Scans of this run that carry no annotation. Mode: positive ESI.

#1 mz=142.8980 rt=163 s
**Vs (above 50% of base peak)** 102.0138
**S (20-50%)** 103.9551
**M (5-20%)** 60.9885	105.9546	120.0257
**W (below 5%)** 128.0618	130.0740

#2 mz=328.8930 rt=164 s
**Vs (above 50% of base peak)** 195.9314	197.9269
**S (20-50%)** 98.9818	172.8641	202.8714	242.1389	246.8641	247.8979	249.0740	254.8684

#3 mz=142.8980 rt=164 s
**Vs (above 50% of base peak)** 102.0140
**S (20-50%)** 60.9865
**M (5-20%)** 100.9935	103.0181	103.9557	120.0273	131.0500
**W (below 5%)** 103.9626	105.9564	131.0691

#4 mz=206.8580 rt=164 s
**Vs (above 50% of base peak)** 138.9690	164.0829	166.9560
**S (20-50%)** 84.9638	99.0855	128.9525	164.1089	169.0448	177.1047	191.1117

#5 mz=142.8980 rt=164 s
**Vs (above 50% of base peak)** 102.0135
**S (20-50%)** 60.9873	103.9570
**M (5-20%)** 103.0130	105.9492	117.0685	120.0228
**W (below 5%)** 115.0597

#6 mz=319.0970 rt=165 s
**Vs (above 50% of base peak)** 161.9197
**S (20-50%)** 168.8747	169.0095	189.9149	216.1432	233.9009	237.0848
**M (5-20%)** 236.9131	281.0256	281.0603

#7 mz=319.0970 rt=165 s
**Vs (above 50% of base peak)** 159.0645	183.9575	187.0626	189.9138	208.9166	233.9033	281.0580
**S (20-50%)** 163.0727	233.9256	236.9149

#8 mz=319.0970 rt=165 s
**Vs (above 50% of base peak)** 233.9038
**S (20-50%)** 97.0554	161.9185	188.9088	189.9156	194.8813	241.8812	258.9489	281.0540	303.1628

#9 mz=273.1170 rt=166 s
**Vs (above 50% of base peak)** 188.9082	193.0085
**S (20-50%)** 105.0372	193.9276	206.9198	255.1832
**M (5-20%)** 172.9330	190.0155	193.9422	234.9117

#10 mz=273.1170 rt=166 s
**Vs (above 50% of base peak)** 188.9073	193.0081	206.9163
**S (20-50%)** 190.9433	193.9071	193.9274	234.9111	255.1864	259.0620
**M (5-20%)** 234.0032

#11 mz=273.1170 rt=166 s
**Vs (above 50% of base peak)** 149.0089	159.0199	188.9061	193.0061	206.9160	234.9117	255.1763
**S (20-50%)** 149.0235	189.9102	190.9488

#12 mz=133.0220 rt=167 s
**Vs (above 50% of base peak)** 94.9630	94.9699	105.0696	106.0691	117.0581	119.0358

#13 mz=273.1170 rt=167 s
**Vs (above 50% of base peak)** 188.9015	193.0060	215.0057	234.9138
**S (20-50%)** 146.9835	149.0115	179.1542	206.9183	234.0327	235.1667

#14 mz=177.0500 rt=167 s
**Vs (above 50% of base peak)** 96.9622	137.9910
**S (20-50%)** 98.9628	128.9525
**M (5-20%)** 53.9033	55.9334	96.9362	116.9755	139.9879	171.1705

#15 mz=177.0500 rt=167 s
**Vs (above 50% of base peak)** 96.9617
**S (20-50%)** 137.9861
**M (5-20%)** 98.9621	128.9539	138.9906	139.9862
**W (below 5%)** 55.9350	97.9654	113.9674	116.9783

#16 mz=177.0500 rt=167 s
**Vs (above 50% of base peak)** 96.9612
**S (20-50%)** 98.9614	137.9862
**M (5-20%)** 55.9365	94.9670	137.9637	139.9868
**W (below 5%)** 93.9712	123.0462	128.9544

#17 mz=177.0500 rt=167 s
**Vs (above 50% of base peak)** 96.9610
**S (20-50%)** 98.9647	116.9780	137.9876
**M (5-20%)** 93.9738	109.9681	137.9635	138.9858	139.9896	158.0040

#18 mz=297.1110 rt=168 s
**Vs (above 50% of base peak)** 177.1127	215.9782	256.2610	257.0996	281.0455	281.0614
**S (20-50%)** 103.0395	133.0845	259.0583	266.9935

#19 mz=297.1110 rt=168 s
**Vs (above 50% of base peak)** 103.0407	133.0887	281.0521	282.0562
**S (20-50%)** 89.0608	171.1292	183.1692	186.9209	207.1262	281.0402

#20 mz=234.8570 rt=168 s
**Vs (above 50% of base peak)** 195.9311
**S (20-50%)** 197.9273
**M (5-20%)** 92.0011	122.9302	124.9275	168.0842	169.0053	193.9284	197.0400	197.9388

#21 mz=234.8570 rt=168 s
**Vs (above 50% of base peak)** 195.9324
**S (20-50%)** 194.9506	197.9285
**M (5-20%)** 132.9686	166.9613	193.0118	194.9769	195.0287	197.0426	216.0767

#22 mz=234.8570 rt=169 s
**Vs (above 50% of base peak)** 195.9318
**S (20-50%)** 124.9889	194.9540	197.0397	197.9299
**M (5-20%)** 150.9644	166.9552	192.9742	194.9406	197.0075

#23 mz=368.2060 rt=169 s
**Vs (above 50% of base peak)** 280.9826	327.0644	327.0808	330.1485
**S (20-50%)** 181.9599	232.8761	243.0555	269.0819	285.1541	348.7163

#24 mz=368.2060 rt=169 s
**Vs (above 50% of base peak)** 327.0786
**S (20-50%)** 213.8681	266.9959	280.9787	321.1295	326.2098	355.0665
**M (5-20%)** 268.9004	289.8846	298.9962

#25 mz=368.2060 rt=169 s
**Vs (above 50% of base peak)** 327.0760
**S (20-50%)** 325.1717	327.9714
**M (5-20%)** 255.0091	264.8804	280.9880	285.0396	326.1976	326.9924	328.0821

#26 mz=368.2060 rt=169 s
**Vs (above 50% of base peak)** 327.0741
**S (20-50%)** 280.9758	328.0801
**M (5-20%)** 72.0768	264.8723	266.9968	298.9916	309.1192	327.1880	355.0726

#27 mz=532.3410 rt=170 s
**Vs (above 50% of base peak)** 514.3222
**S (20-50%)** 306.1209	466.0934	515.3065
**M (5-20%)** 209.8353	318.7922	481.9512	499.2723	504.0166	515.3245

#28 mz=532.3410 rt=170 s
**Vs (above 50% of base peak)** 514.3189
**S (20-50%)** 87.0448	449.0677	475.2873	515.3336
**M (5-20%)** 329.8808	357.0417	375.7751	408.4535	496.3162

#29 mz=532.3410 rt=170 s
**Vs (above 50% of base peak)** 514.3275	515.3293
**S (20-50%)** 401.3221	435.7220
**M (5-20%)** 140.9632	248.1658	252.1605	291.9392	413.0590	494.3769

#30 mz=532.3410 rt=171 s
**Vs (above 50% of base peak)** 514.3165
**S (20-50%)** 281.0458	402.9864	468.9649	514.2706	515.3264	516.3220
**M (5-20%)** 87.0499	409.0161	459.4987

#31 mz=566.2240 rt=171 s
**Vs (above 50% of base peak)** 190.9754	302.0481	350.1989	380.8376	389.8265	390.1095	395.9991	422.0593	447.1171	450.7840

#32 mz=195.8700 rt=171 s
**Vs (above 50% of base peak)** 116.9774	158.0041
**S (20-50%)** 106.9922
**M (5-20%)** 72.9874	78.9980	89.0692	113.9655
**W (below 5%)** 72.9382	97.0094	157.0128

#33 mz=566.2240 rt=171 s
**Vs (above 50% of base peak)** 200.0106
**S (20-50%)** 155.9887	244.0457	268.8701	393.2055	407.0042	441.3882	442.2589	489.0925	522.1708

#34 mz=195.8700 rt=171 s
**Vs (above 50% of base peak)** 116.9771	158.0039
**S (20-50%)** 106.9914
**M (5-20%)** 72.9880	113.9644	181.1157
**W (below 5%)** 61.0212	78.9980	113.9541	157.0438

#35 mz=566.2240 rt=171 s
**Vs (above 50% of base peak)** 200.0157
**S (20-50%)** 176.0042	235.1254	288.0704	324.8814	395.1434	419.3528	478.1517	522.1960	551.2689

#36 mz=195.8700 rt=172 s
**Vs (above 50% of base peak)** 116.9770
**S (20-50%)** 106.9922	158.0031
**M (5-20%)** 72.9360	72.9860	113.9643
**W (below 5%)** 138.9630	154.9346	173.0427	181.0982

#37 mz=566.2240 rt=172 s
**Vs (above 50% of base peak)** 200.0159	244.0416	258.0147	523.1733	558.4238
**S (20-50%)** 381.1934	387.8555	390.0963	478.1567	522.1523

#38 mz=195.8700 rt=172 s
**Vs (above 50% of base peak)** 106.9935	116.9768	158.0049
**M (5-20%)** 72.9858	78.9962	113.9657
**W (below 5%)** 63.0031	72.9408	140.9511	161.0118

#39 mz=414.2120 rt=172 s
**Vs (above 50% of base peak)** 334.8354	372.8091	404.3035
**S (20-50%)** 64.9237	76.0643	113.0841	164.0094	189.1503	327.1906	394.2899

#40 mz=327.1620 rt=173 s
**Vs (above 50% of base peak)** 98.9848
**S (20-50%)** 89.0618	133.0881	163.1153	195.9331	197.9355	213.9459	266.9742	268.9720	270.9607

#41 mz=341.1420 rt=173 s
**Vs (above 50% of base peak)** 89.0605	133.0885	327.1989
**S (20-50%)** 133.0800	175.1021	177.1109	280.9863	322.0764	327.2159
**M (5-20%)** 239.0173

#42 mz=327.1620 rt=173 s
**Vs (above 50% of base peak)** 89.0610	98.9852	133.0858
**S (20-50%)** 90.0630	172.8632	177.1086	195.9330	197.9280	246.8593
**M (5-20%)** 213.0345

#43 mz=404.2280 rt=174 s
**Vs (above 50% of base peak)** 87.0432	345.9375
**S (20-50%)** 175.1015	215.8744	329.8283	345.1730	367.1273	375.1235	386.1946	389.1201

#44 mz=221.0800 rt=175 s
**Vs (above 50% of base peak)** 97.9695
**S (20-50%)** 141.9592
**M (5-20%)** 95.9757	100.9259	113.9712	221.0766
**W (below 5%)** 96.9597	142.9108	142.9603	183.9377

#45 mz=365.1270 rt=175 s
**Vs (above 50% of base peak)** 327.0800
**S (20-50%)** 175.0537	308.1483	326.9876	351.1590
**M (5-20%)** 152.0249	233.0667	263.1040	280.9799	283.9132

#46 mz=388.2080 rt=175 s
**Vs (above 50% of base peak)** 115.0556
**S (20-50%)** 197.0806	305.1289	347.0466
**M (5-20%)** 114.0527	115.0699	149.0226	159.0817	228.0902	301.8643

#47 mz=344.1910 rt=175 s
**Vs (above 50% of base peak)** 89.0608	133.0867	327.1997
**S (20-50%)** 177.1101
**M (5-20%)** 190.8713	239.1470	283.1741	286.9479	302.1622	329.2117

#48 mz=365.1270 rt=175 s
**Vs (above 50% of base peak)** 327.0807
**S (20-50%)** 154.0598	280.9836	283.9365
**M (5-20%)** 152.0660	228.0851	285.1608	290.0046	326.9862	328.0729

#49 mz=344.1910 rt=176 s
**Vs (above 50% of base peak)** 133.0858	327.1985
**S (20-50%)** 89.0606	130.9847	242.0657	287.0604
**M (5-20%)** 166.8723	286.9443	287.0882	329.1367

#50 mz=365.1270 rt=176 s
**Vs (above 50% of base peak)** 327.0745
**S (20-50%)** 280.9844	306.1525	323.0347	360.2000
**M (5-20%)** 260.8346	283.1485	293.9725	302.0918	365.1268

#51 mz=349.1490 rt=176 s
**Vs (above 50% of base peak)** 271.1443	271.1571	282.1557
**S (20-50%)** 225.1389	244.9712	265.1321	280.8520	281.0706	310.9421	312.1755

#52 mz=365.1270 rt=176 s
**Vs (above 50% of base peak)** 327.0777
**S (20-50%)** 177.0401	241.1458	280.9798	328.0790
**M (5-20%)** 227.0045	285.1556	307.1587	326.1944	360.0969

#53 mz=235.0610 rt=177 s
**Vs (above 50% of base peak)** 195.9310
**S (20-50%)** 197.9299
**M (5-20%)** 122.9337	122.9656	132.9577	177.9241	192.9725	194.9539	197.0300	213.9407

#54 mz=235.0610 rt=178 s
**Vs (above 50% of base peak)** 195.9316
**S (20-50%)** 197.9290
**M (5-20%)** 150.9580	176.9570	192.9738	194.9574	196.0112	197.0047	197.0344	213.9437

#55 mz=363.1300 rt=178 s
**Vs (above 50% of base peak)** 264.9352	283.1537
**S (20-50%)** 189.0474	241.0549	246.9924	258.0562	278.8832	321.1722	325.1657	332.1007

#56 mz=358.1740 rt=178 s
**Vs (above 50% of base peak)** 103.0400	133.0803	207.0353	228.9619	270.1270	275.9286	276.9193	311.1211	341.0182
**S (20-50%)** 299.1797

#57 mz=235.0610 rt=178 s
**Vs (above 50% of base peak)** 195.9335
**S (20-50%)** 197.9272
**M (5-20%)** 92.9680	122.0693	122.9340	153.0108	176.9568	194.9533	197.0403	215.0879

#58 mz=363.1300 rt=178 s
**Vs (above 50% of base peak)** 238.9939	274.8646	306.8999	307.9394	318.0211	354.7227
**S (20-50%)** 246.9969	250.9462	264.9308	283.1477

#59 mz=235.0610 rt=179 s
**Vs (above 50% of base peak)** 195.9305
**S (20-50%)** 197.9302
**M (5-20%)** 124.9364	150.9600	152.9012	175.9193	193.9340	194.9479	194.9642	197.0385

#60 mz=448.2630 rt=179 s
**Vs (above 50% of base peak)** 214.0765
**S (20-50%)** 79.9681	87.0442	113.0612	143.9171	244.0032	336.9517	410.1888
**M (5-20%)** 131.0695	133.0845

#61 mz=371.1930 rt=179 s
**Vs (above 50% of base peak)** 89.0616	267.0014	294.1226	355.0702
**S (20-50%)** 133.0839	172.8820	233.8254	329.1737
**M (5-20%)** 333.0524	356.0835

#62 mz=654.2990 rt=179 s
**Vs (above 50% of base peak)** 200.0133	357.1247	566.2048	610.2191	611.2255
**S (20-50%)** 155.9865	244.0379	288.0743	382.1248	420.1519

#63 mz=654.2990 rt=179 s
**Vs (above 50% of base peak)** 200.0114	244.0376	420.1204
**S (20-50%)** 258.0163	423.7520	445.0478	551.0770	566.2063	596.1976	611.2347

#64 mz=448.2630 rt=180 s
**Vs (above 50% of base peak)** 87.0444	113.0613
**S (20-50%)** 89.0576	131.0716	326.9785	397.0309
**M (5-20%)** 95.0474	133.0887	380.2184	389.0258

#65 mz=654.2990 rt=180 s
**Vs (above 50% of base peak)** 478.1530	540.0477	610.2270
**S (20-50%)** 177.1148	375.8298	405.8945	518.1191	566.3359
**M (5-20%)** 229.0210	244.0402

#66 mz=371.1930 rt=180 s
**Vs (above 50% of base peak)** 89.0609	133.0871
**S (20-50%)** 177.1133
**M (5-20%)** 266.9979	283.1759	355.0772	356.0736
**W (below 5%)** 178.1102	306.1359	327.1929

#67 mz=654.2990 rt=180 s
**Vs (above 50% of base peak)** 469.5659
**S (20-50%)** 133.0849	216.1390	370.8923	371.1665	380.8917	464.1750	574.1112	610.2119	639.6877

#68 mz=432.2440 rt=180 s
**Vs (above 50% of base peak)** 115.0568
**S (20-50%)** 159.0853
**M (5-20%)** 114.0597	116.0611	203.1145	214.9937	331.8422	375.1943	393.2981	417.2472

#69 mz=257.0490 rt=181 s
**Vs (above 50% of base peak)** 133.0031	171.0620	197.0383	215.0827
**S (20-50%)** 127.0324	153.0522	155.0276	178.9096	210.0782	241.0656

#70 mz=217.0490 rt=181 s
**Vs (above 50% of base peak)** 155.0722
**S (20-50%)** 173.0796
**M (5-20%)** 96.9600	111.0499	133.9285	137.9935	156.0706	199.0974	201.0458	203.1501

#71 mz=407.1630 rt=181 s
**Vs (above 50% of base peak)** 327.2127	368.2381
**S (20-50%)** 274.9953	350.8854	369.2497
**M (5-20%)** 234.9835	266.1369	306.8945	320.8968	346.2623

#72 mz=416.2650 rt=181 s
**Vs (above 50% of base peak)** 334.8329
**S (20-50%)** 89.0656	202.1081	259.3217	265.1241	330.9288	331.0064	339.2032	344.9767	390.0926

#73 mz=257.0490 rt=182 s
**Vs (above 50% of base peak)** 171.0575	215.0910
**S (20-50%)** 124.9586	133.0016	155.0227	168.9450	198.0502	199.0181	206.8961	215.0573

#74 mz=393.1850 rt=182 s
**Vs (above 50% of base peak)** 174.9310	199.1111	213.1278	264.9953	274.9962	278.9359	292.8748	310.9318	311.1603	355.2024

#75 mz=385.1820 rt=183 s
**Vs (above 50% of base peak)** 89.0605	103.0405	133.0831
**S (20-50%)** 87.0431	89.0550	131.0719	327.2032	371.2291
**M (5-20%)** 119.0615	289.0476

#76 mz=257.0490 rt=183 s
**Vs (above 50% of base peak)** 197.0391	215.0534
**S (20-50%)** 133.0042	140.9549	155.1638	169.0367	197.8734	202.1209	210.9028	215.0853

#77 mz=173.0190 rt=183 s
**Vs (above 50% of base peak)** 72.9335	101.0596	106.9937	130.0060	145.0812	155.0717
**S (20-50%)** 111.0440	112.9543	132.9055	154.1136

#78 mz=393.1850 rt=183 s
**Vs (above 50% of base peak)** 193.0182	266.8697	309.9399
**S (20-50%)** 141.1290	147.0795	200.0144	285.1606	293.0575	355.9350	376.0060

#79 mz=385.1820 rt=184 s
**Vs (above 50% of base peak)** 89.0578	103.0400	329.1344
**S (20-50%)** 73.0314	133.0847	234.1739	281.8896	305.0091	327.2036	371.2306

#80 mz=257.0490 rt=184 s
**Vs (above 50% of base peak)** 119.0520	133.0028	153.0076	198.0384	199.0205	217.0332	219.0642	241.0644	249.1513
**S (20-50%)** 197.0320

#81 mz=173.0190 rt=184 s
**Vs (above 50% of base peak)** 89.9376	106.9873	111.0481	116.9764	130.0097	131.0111	131.0261	155.0710	161.0980
**S (20-50%)** 131.0700

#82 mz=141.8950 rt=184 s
**Vs (above 50% of base peak)** 102.0145
**S (20-50%)** 103.9568	120.0257
**M (5-20%)** 60.9873	102.8762	103.0130
**W (below 5%)** 104.0313	105.0681

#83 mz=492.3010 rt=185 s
**Vs (above 50% of base peak)** 87.0466
**S (20-50%)** 88.0469	113.0591	177.1069	441.9839
**M (5-20%)** 134.1775	410.8776	411.1757	414.8108	454.2354

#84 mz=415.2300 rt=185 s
**Vs (above 50% of base peak)** 89.0618	103.0403	133.0854	216.1155	216.1275	334.8358
**S (20-50%)** 87.0486	123.1197	177.1168	289.0396

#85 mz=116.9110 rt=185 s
**Vs (above 50% of base peak)** 77.0374	91.0549

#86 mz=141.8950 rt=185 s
**Vs (above 50% of base peak)** 102.0134	103.9585
**S (20-50%)** 60.9857
**M (5-20%)** 62.9316	120.0257
**W (below 5%)** 98.9900	104.0362	115.0553	116.0617	121.9729

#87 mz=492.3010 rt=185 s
**Vs (above 50% of base peak)** 87.0458
**S (20-50%)** 113.0632	134.0870	229.0806	240.9277	347.8576	410.8761	415.7213	451.1247	473.1052

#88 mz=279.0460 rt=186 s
**Vs (above 50% of base peak)** 201.0492
**M (5-20%)** 177.0924	179.9135	193.9312	195.9406	202.0494	202.1385	213.8860	240.9828	261.1608

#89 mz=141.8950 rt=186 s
**Vs (above 50% of base peak)** 102.0139
**S (20-50%)** 103.9569
**M (5-20%)** 60.9860	120.0237
**W (below 5%)** 78.9950	100.9548	103.0196

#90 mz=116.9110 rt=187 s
**Vs (above 50% of base peak)** 60.9866	92.0479	98.9865

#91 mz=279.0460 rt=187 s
**Vs (above 50% of base peak)** 201.0458
**M (5-20%)** 113.9622	134.0539	173.9960	174.9692	175.9239	193.9261	202.0481	208.9938	242.1256

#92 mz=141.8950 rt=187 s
**Vs (above 50% of base peak)** 102.0133
**M (5-20%)** 60.9850	103.0172	103.9554
**W (below 5%)** 99.0596	100.9617	131.9709

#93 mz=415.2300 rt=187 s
**Vs (above 50% of base peak)** 89.0577
**S (20-50%)** 90.0612	202.1078	216.1276
**M (5-20%)** 145.0469	216.1122	262.8457	290.8412	306.1600	406.1914

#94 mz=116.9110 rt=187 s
**Vs (above 50% of base peak)** 58.0677	77.0374	102.0146
**S (20-50%)** 93.0467
**M (5-20%)** 65.0388

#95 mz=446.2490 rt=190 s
**Vs (above 50% of base peak)** 103.0376
**S (20-50%)** 89.0581	133.0891	211.0032	260.8719	302.0564	348.7287	361.0796	365.0058	429.2403

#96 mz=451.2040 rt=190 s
**Vs (above 50% of base peak)** 451.2088
**S (20-50%)** 280.0724	370.9929	393.2490	410.1842	413.2648
**M (5-20%)** 236.9392	256.9730	409.2796	411.2681

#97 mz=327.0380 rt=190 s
**Vs (above 50% of base peak)** 195.9296	202.8720	246.8626	268.9814	269.0919
**S (20-50%)** 98.9849	172.8595	197.9280	215.0232	230.1130

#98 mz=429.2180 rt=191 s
**Vs (above 50% of base peak)** 311.3005
**S (20-50%)** 81.0678	87.0433	311.2803	312.3002	347.1808	390.0854	415.0723	415.2543
**M (5-20%)** 312.1231

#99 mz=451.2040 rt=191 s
**Vs (above 50% of base peak)** 242.9805	352.9825	355.0451	363.2177	374.2057	393.1114	407.0894	413.2396	413.2776	437.2333

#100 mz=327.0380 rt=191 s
**Vs (above 50% of base peak)** 195.9301	197.9253	246.8664
**S (20-50%)** 98.9842	122.9333	172.8565	190.0189	202.8749	268.9765	270.9578

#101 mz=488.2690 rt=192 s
**Vs (above 50% of base peak)** 87.0452	89.0599	103.0406	133.0871	473.2631
**S (20-50%)** 177.1128
**M (5-20%)** 131.0721	147.0637	235.1202	474.2585

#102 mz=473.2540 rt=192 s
**Vs (above 50% of base peak)** 89.0612	133.0891
**S (20-50%)** 87.0471	103.0401	133.0806	177.1153	375.0800	459.2847
**M (5-20%)** 327.1986	342.0758

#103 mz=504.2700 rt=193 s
**Vs (above 50% of base peak)** 89.0618	103.0380	177.1150
**S (20-50%)** 87.0477	133.0837	153.0661	191.0922	279.1412	362.9682	469.2252

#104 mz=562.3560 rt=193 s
**Vs (above 50% of base peak)** 112.8435	547.3293
**S (20-50%)** 115.0552	133.0873	184.1325	344.0691	347.2057	393.9711	457.9305	464.8830

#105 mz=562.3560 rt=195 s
**Vs (above 50% of base peak)** 115.0556
**S (20-50%)** 114.0588	452.2424
**M (5-20%)** 71.0515	133.0885	158.0876	159.0870	441.8044	535.6416	547.3248

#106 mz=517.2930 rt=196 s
**Vs (above 50% of base peak)** 89.0608	133.0850	503.3064
**S (20-50%)** 87.0460	177.1097	235.0153	437.2435	453.1940	504.3055
**M (5-20%)** 459.2768

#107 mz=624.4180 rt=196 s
**Vs (above 50% of base peak)** 87.0398	89.0591	113.0618	133.0815
**S (20-50%)** 87.0470	131.0721	587.1284
**M (5-20%)** 385.2401	455.8762	580.1723

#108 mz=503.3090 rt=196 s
**Vs (above 50% of base peak)** 133.0852	427.4666	457.1724	493.2130
**S (20-50%)** 311.7527	312.9279	384.9178	399.7948	449.9596	486.3206

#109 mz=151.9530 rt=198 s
**Vs (above 50% of base peak)** 136.0427
**S (20-50%)** 72.9351	107.0798	109.0021	123.0887	129.0651	136.0020	140.9753

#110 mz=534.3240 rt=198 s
**Vs (above 50% of base peak)** 89.0589	103.0394	133.0908
**S (20-50%)** 87.0432	131.0679	281.0410	360.9139	379.7644
**M (5-20%)** 88.0476	430.8904

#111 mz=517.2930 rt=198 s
**Vs (above 50% of base peak)** 133.0868
**S (20-50%)** 114.0894	245.1013
**M (5-20%)** 117.0988	132.0330	357.9668	374.9744	411.6507	452.1825	454.2063

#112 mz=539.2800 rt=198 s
**Vs (above 50% of base peak)** 280.0794	289.1403	405.0990	441.8064	468.9594
**S (20-50%)** 263.9800	308.0874	350.1484	387.1052	507.2386

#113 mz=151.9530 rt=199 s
**Vs (above 50% of base peak)** 113.9626
**S (20-50%)** 89.0038	105.0394	110.0731
**M (5-20%)** 87.0016	136.0365	137.1043

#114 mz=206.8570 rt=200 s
**Vs (above 50% of base peak)** 84.9605	128.9532	166.9596	169.0485	181.1524
**S (20-50%)** 126.9645	161.1003	179.0724	179.1180	193.9340

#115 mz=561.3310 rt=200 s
**Vs (above 50% of base peak)** 103.0387	133.0871	547.3379
**S (20-50%)** 87.0420	89.0550	89.0613	105.0441	177.1126	327.1929	501.0252

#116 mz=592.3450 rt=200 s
**Vs (above 50% of base peak)** 89.0594	103.0400	133.0848
**S (20-50%)** 87.0459	249.0938
**M (5-20%)** 103.0318	191.0816	205.0662	310.1861	316.7960

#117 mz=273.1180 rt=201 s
**Vs (above 50% of base peak)** 106.0391	193.0134
**S (20-50%)** 134.0757	188.9083	192.9967	206.9219	213.9797	216.9417	234.9157	235.1674

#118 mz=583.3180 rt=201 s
**Vs (above 50% of base peak)** 89.0582	166.1545	175.0548	217.1682	223.2249	243.0018	421.9697	430.8601	450.9933	530.5325

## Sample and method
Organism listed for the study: Lecanicillium psalliotae
Instrument: Xevo TQ MS
This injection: strain: H35
Study: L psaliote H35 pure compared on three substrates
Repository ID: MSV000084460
